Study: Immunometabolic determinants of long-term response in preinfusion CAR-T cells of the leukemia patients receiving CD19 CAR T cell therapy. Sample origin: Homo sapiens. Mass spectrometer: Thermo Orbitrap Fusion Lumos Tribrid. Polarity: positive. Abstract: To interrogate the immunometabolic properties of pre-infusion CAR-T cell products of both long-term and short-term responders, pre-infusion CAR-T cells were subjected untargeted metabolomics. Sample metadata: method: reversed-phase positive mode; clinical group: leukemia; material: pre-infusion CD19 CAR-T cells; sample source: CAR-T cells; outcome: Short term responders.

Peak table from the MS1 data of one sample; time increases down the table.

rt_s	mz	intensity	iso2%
172	255.1775	1.7e5	-
173	124.0393	6.6e5	-
174	135.9453	1.1e6	-
174	116.9661	8.4e5	-
174	144.9612	2.3e5	-
176	115.0865	5.2e5	-
176	504.1083	2.2e5	-
177	113.1072	7.4e5	-
177	124.0393	7.2e5	-
177	115.0501	5.0e5	-
177	520.1394	4.7e5	-
178	138.0661	1.6e5	-
178	152.9975	1.8e5	-
178	255.2319	1.8e5	-
179	127.0389	8.2e5	-
179	106.9919	3.5e5	-
180	178.2863	2.6e5	-
180	149.0234	2.0e5	-
181	447.1179	5.4e5	-
181	129.1274	3.0e5	-
181	130.0498	7.2e5	-
181	140.0706	1.6e5	-
182	137.1324	1.4e6	-
182	299.0795	1.3e6	-
182	283.0304	1.1e6	-
182	358.0676	1.1e6	-
182	268.9784	9.2e5	-
182	283.0480	4.2e5	-
182	322.0770	3.9e5	-
183	613.1589	3.9e5	-
183	141.0658	9.0e5	-
183	503.1075	4.3e5	-
184	137.1324	1.1e6	-
184	113.1072	7.5e5	-
184	224.0683	3.5e5	-
184	125.0557	2.2e5	-
184	137.0709	2.0e5	-
184	161.0960	1.6e5	-
184	102.9702	4.0e5	-
184	308.0820	2.1e5	-
185	135.9453	1.1e6	-
185	131.0523	3.5e5	-
185	138.0660	1.8e5	-
187	429.0888	6.1e5	-
187	125.0363	7.0e5	-
188	134.9868	3.6e5	-
188	155.0451	1.9e5	-
188	124.0756	2.2e5	-
190	125.0363	6.6e5	-
190	227.0399	2.8e5	-
191	136.0215	2.0e5	-
191	137.1324	1.3e6	-
192	226.0474	1.8e5	-
193	178.2830	3.4e5	-
193	189.0894	1.9e5	-
193	411.0853	1.7e5	-
193	355.0441	1.7e5	-
193	419.0931	1.7e5	-
193	124.0757	7.7e5	-
193	110.0600	6.1e5	-
193	142.0863	4.2e5	-
193	232.0561	3.2e5	-
193	413.1234	2.8e5	-
193	242.0111	2.1e5	-
194	116.9661	8.7e5	-
194	287.0083	3.5e5	-
194	258.0552	3.3e5	-
194	419.1406	1.8e5	-
194	114.0549	5.9e5	-
194	244.0494	2.1e5	-
195	128.0706	3.7e5	-
195	188.1024	3.5e5	-
195	115.1117	2.4e5	-
197	145.0680	4.5e5	-
197	137.1324	1.2e6	-
197	125.0363	7.0e5	-
198	124.0393	7.7e5	-
198	118.9426	1.2e6	-
198	371.1290	5.4e5	-
198	235.1694	3.7e5	-
200	132.1018	1.2e6	-
200	135.9453	1.1e6	-
200	125.0363	7.0e5	-
200	140.0706	1.7e5	-
201	118.9426	1.2e6	-
201	116.9661	8.8e5	-
201	229.0192	1.6e5	-
201	269.9777	2.3e5	-
202	113.1073	7.4e5	-
202	144.0656	4.7e5	-
203	126.0549	6.5e5	-
203	139.0501	4.0e5	-
203	131.0523	3.3e5	-
203	160.1161	1.8e5	-
204	141.0658	8.2e5	-
204	178.2851	3.2e5	-
204	176.9807	2.5e5	-
204	331.0022	2.5e5	-
204	667.1981	1.8e5	-
205	334.1024	3.0e5	-
206	137.1324	1.3e6	-
206	115.0501	4.5e5	-
206	127.0390	7.7e5	-
206	140.0704	1.8e5	-
207	113.1072	7.2e5	-
207	114.0549	5.2e5	-
207	130.0498	7.3e5	-
209	176.0918	3.2e5	-
210	300.0620	1.1e6	-
210	122.0964	5.3e5	-
210	123.1168	3.3e5	-
210	113.9636	7.0e5	-
212	113.0345	8.9e5	-
212	130.0498	7.0e5	-
212	375.0954	8.9e5	-
212	124.0393	8.0e5	-
212	127.0389	7.7e5	-
212	472.4435	2.8e5	-
212	341.0523	2.0e5	-
213	153.1274	1.2e6	-
213	184.9695	3.3e5	-
213	131.0522	3.3e5	-
213	114.0549	5.4e5	-
213	355.0959	1.6e5	-
214	227.0223	1.3e6	-
215	285.0273	1.8e5	-
215	355.0441	1.6e5	-
216	371.0657	1.9e5	-
216	174.9850	1.7e5	-
217	284.0304	2.4e5	-
218	137.1324	1.2e6	-
218	113.0345	8.3e5	-
218	124.0393	7.9e5	-
218	130.0498	6.6e5	-
218	114.0549	6.0e5	-
218	139.0501	3.8e5	-
218	613.1588	3.1e5	-
218	111.1168	2.1e5	-
219	225.0671	2.3e5	-
219	308.0820	1.9e5	-
219	226.0599	1.8e5	-
219	124.0586	1.8e5	-
220	300.0798	2.1e5	-
220	266.9984	2.4e5	-
221	113.1072	6.7e5	-
221	137.0709	2.0e5	-
221	154.1308	1.8e5	-
222	371.0792	5.6e5	-
222	137.1324	1.1e6	-
222	374.0810	5.0e5	-
223	521.1370	3.3e5	-
224	519.1388	9.5e5	-
224	127.0389	8.2e5	-
224	130.0498	6.7e5	-
224	127.0502	3.9e5	-
224	116.1069	2.3e5	-
224	202.0888	1.9e5	-
224	355.0441	1.7e5	-
224	178.2834	3.6e5	-
226	113.1072	6.7e5	-
226	131.0523	2.9e5	-
227	127.0389	8.5e5	-
227	135.9453	1.2e6	-
227	125.0363	7.4e5	-
227	153.9559	2.0e5	-
228	137.0650	3.9e5	-
228	127.0866	3.6e5	-
228	140.0706	1.7e5	-
228	130.0498	6.5e5	-
229	113.1073	6.7e5	-
230	124.0393	7.4e5	-
230	178.2834	2.8e5	-
230	137.1324	1.2e6	-
230	107.9504	3.5e5	-
230	125.0025	2.1e5	-
230	594.1584	1.8e5	-
231	126.0549	6.9e5	-
231	431.0862	1.8e5	-
232	286.0096	1.9e5	-
234	118.9426	9.0e5	-
234	301.0588	7.6e5	-
234	130.0498	7.5e5	-
234	124.0393	7.4e5	-
234	471.4411	6.3e5	-
234	123.1168	2.9e5	-
234	224.0683	4.0e5	-
234	131.0522	3.0e5	-
234	213.9226	2.7e5	-
235	137.1324	1.2e6	-
235	113.0345	9.3e5	-
235	177.9561	3.1e5	-
236	135.9453	1.3e6	-
236	163.9402	1.0e6	-
236	137.0650	3.2e5	-
236	123.1168	2.6e5	-
237	178.2840	3.1e5	-
237	127.0753	3.0e5	-
237	124.0392	8.2e5	-
238	138.0426	8.3e5	-
238	334.1026	6.9e5	-
238	125.0363	6.9e5	-
238	219.7120	6.3e5	-
238	667.1977	6.1e5	-
238	990.3490	5.8e5	-
238	123.0804	5.7e5	-
238	292.0736	5.3e5	-
238	102.1277	4.8e5	-
238	552.1797	3.9e5	-
238	119.0352	3.8e5	-
238	574.1619	3.5e5	-
238	603.2620	3.2e5	-
238	348.0704	3.1e5	-
238	366.1330	2.8e5	-
238	153.0407	2.8e5	-
238	139.0865	2.6e5	-
238	110.0348	2.0e5	-
238	198.0874	1.9e5	-
238	252.1092	1.8e5	-
238	118.1226	1.6e5	-
238	113.9636	1.4e6	-
238	186.9564	7.4e5	-
238	108.0807	7.2e5	-
238	307.0441	4.9e5	-
238	121.1576	3.8e5	-
238	588.1103	3.3e5	-
238	435.2437	3.3e5	-
238	168.1598	2.5e5	-
238	1069.3777	2.4e5	-
239	166.1568	7.9e5	-
239	389.1118	5.8e5	20
239	306.0811	2.2e5	-
239	364.8731	2.0e5	-
240	120.0237	5.2e5	-
240	182.9853	4.7e5	-
240	156.1383	4.3e5	-
240	138.0549	2.3e5	-
240	148.0186	2.2e5	-
240	130.9664	2.2e5	-
240	138.0661	1.8e5	-
240	187.0537	1.7e5	-
240	130.0079	8.0e5	-
240	132.0035	4.3e5	-
240	128.9507	3.8e5	-
240	122.0194	3.5e5	-
240	150.0143	3.1e5	-
240	172.9770	2.2e5	-
241	218.1387	1.4e6	-
241	354.5282	5.2e5	-
241	172.0184	2.1e5	-
241	176.0135	1.6e5	-
241	488.2351	5.9e5	-
241	102.0130	2.7e5	-
241	124.0756	1.7e5	-
243	152.0707	5.8e5	-
243	150.0914	5.2e5	-
243	188.0918	4.9e5	-
243	207.9853	1.9e5	-
244	125.0362	6.6e5	-
244	151.0965	3.5e5	-
244	173.0784	4.1e5	-
244	476.1887	2.8e5	-
244	271.0748	2.6e5	-
244	189.1234	2.2e5	-
244	311.1241	1.7e5	-
245	152.1070	1.9e5	-
245	120.0808	1.7e5	-
246	121.0888	7.9e5	-
246	138.0912	5.2e5	-
246	107.0728	2.0e5	-
246	130.0079	7.1e5	-
246	354.5791	3.4e5	-
246	460.1939	2.6e5	-
247	708.1504	6.5e5	-
247	145.0353	5.7e5	-
247	208.1332	2.1e5	-
247	379.0983	2.8e5	-
247	378.1329	2.6e5	-
248	113.1073	4.3e5	-
248	367.1500	3.4e5	-
249	146.1540	2.8e5	-
250	130.0079	7.7e5	-
250	380.1486	7.0e5	-
250	120.0236	3.8e5	-
251	178.2856	1.1e6	-
251	280.1294	5.3e5	-
251	291.0701	4.0e5	-
251	387.0914	1.2e6	-
251	103.0497	1.1e6	-
251	202.0867	8.6e5	-
251	393.1011	7.0e5	-
251	137.0456	5.6e5	-
251	145.0840	5.3e5	-
251	201.0697	5.2e5	-
251	267.0143	4.6e5	-
251	191.0896	4.4e5	-
251	593.1573	4.2e5	-
252	399.1181	1.5e6	-
252	545.1947	1.5e6	-
252	587.1825	1.4e6	-
252	668.3440	1.2e6	-
252	575.1535	1.1e6	-
252	574.1478	1.1e6	-
252	543.1711	9.5e5	-
252	521.2237	9.5e5	-
252	689.2947	8.8e5	-
252	409.0733	8.8e5	-
252	559.1832	8.3e5	-
252	785.2004	7.4e5	-
252	581.1652	6.9e5	-
252	377.1364	6.3e5	-
252	149.0790	5.7e5	-
252	106.0732	4.8e5	-
252	103.0541	4.6e5	-
252	149.0596	2.1e5	-
253	251.0421	5.5e5	-
253	178.2825	3.9e5	-
254	144.0656	2.0e5	-
254	607.6086	2.2e5	-
254	192.1383	1.9e5	-
255	235.1694	2.2e5	-
255	217.1047	6.6e5	-
255	182.9853	2.8e5	-
255	240.1807	2.4e5	-
255	149.0449	1.9e5	-
255	152.0707	1.6e5	-
256	136.1119	6.8e5	-
256	113.1072	4.4e5	-
256	154.9903	2.7e5	-
256	203.0484	1.8e5	-
257	118.0862	1.4e6	-
257	220.1180	7.3e5	-
257	231.0841	5.9e5	-
257	663.6881	4.2e5	-
257	242.1001	2.7e5	-
257	790.3346	1.8e5	-
257	209.1020	1.7e5	-
258	474.1733	3.8e5	-
258	138.0549	1.7e5	-
259	125.9862	5.8e5	-
259	623.0677	4.0e5	-
259	831.0894	1.5e6	-
259	118.0862	1.5e6	-
259	830.5882	1.4e6	-
259	623.3184	1.2e6	-
259	712.6495	1.0e6	-
259	623.4438	8.4e5	-
259	623.1931	7.8e5	-
259	996.9046	7.7e5	-
259	623.5690	7.7e5	-
259	711.9333	7.5e5	-
259	996.7043	7.1e5	-
259	712.7928	6.9e5	-
259	830.4212	6.1e5	-
259	996.5034	5.9e5	-
259	997.1046	5.8e5	-
259	1245.6273	4.9e5	-
259	222.1489	3.7e5	-
259	1245.3770	3.7e5	-
259	997.3053	3.3e5	-
259	623.8196	2.4e5	-
259	996.3026	2.3e5	-
260	831.4233	5.7e5	-
260	1246.1285	2.7e5	-
260	132.0654	2.0e5	-
260	718.3662	1.7e5	-
260	203.1390	1.6e5	-
261	113.9636	8.4e5	-
261	718.0802	2.4e5	-
261	724.0850	1.7e5	-
261	723.7981	1.7e5	-
261	717.9373	1.7e5	-
261	179.0897	5.2e5	-
261	143.0396	4.8e5	-
261	133.0841	2.6e5	-
261	723.9407	1.9e5	-
261	239.1109	1.6e5	-
262	556.8816	3.0e5	-
262	926.4612	2.1e5	-
262	997.4729	1.7e5	-
262	997.2221	1.7e5	-
263	695.3485	6.4e5	-
263	556.4805	5.1e5	-
263	695.0978	4.5e5	-
263	298.0970	4.5e5	-
263	556.2798	4.2e5	-
263	556.6809	4.1e5	-
263	708.3681	7.8e5	-
263	826.2608	5.2e5	-
263	619.9476	4.6e5	-
263	620.0731	4.6e5	-
263	708.6543	4.6e5	-
263	826.0930	4.2e5	-
263	826.5952	3.8e5	-
263	708.7972	3.4e5	-
263	991.5116	2.5e5	-
263	826.9290	2.0e5	-
263	991.3109	2.0e5	-
263	143.9968	2.0e5	-
263	991.1108	1.9e5	-
263	991.7120	1.7e5	-
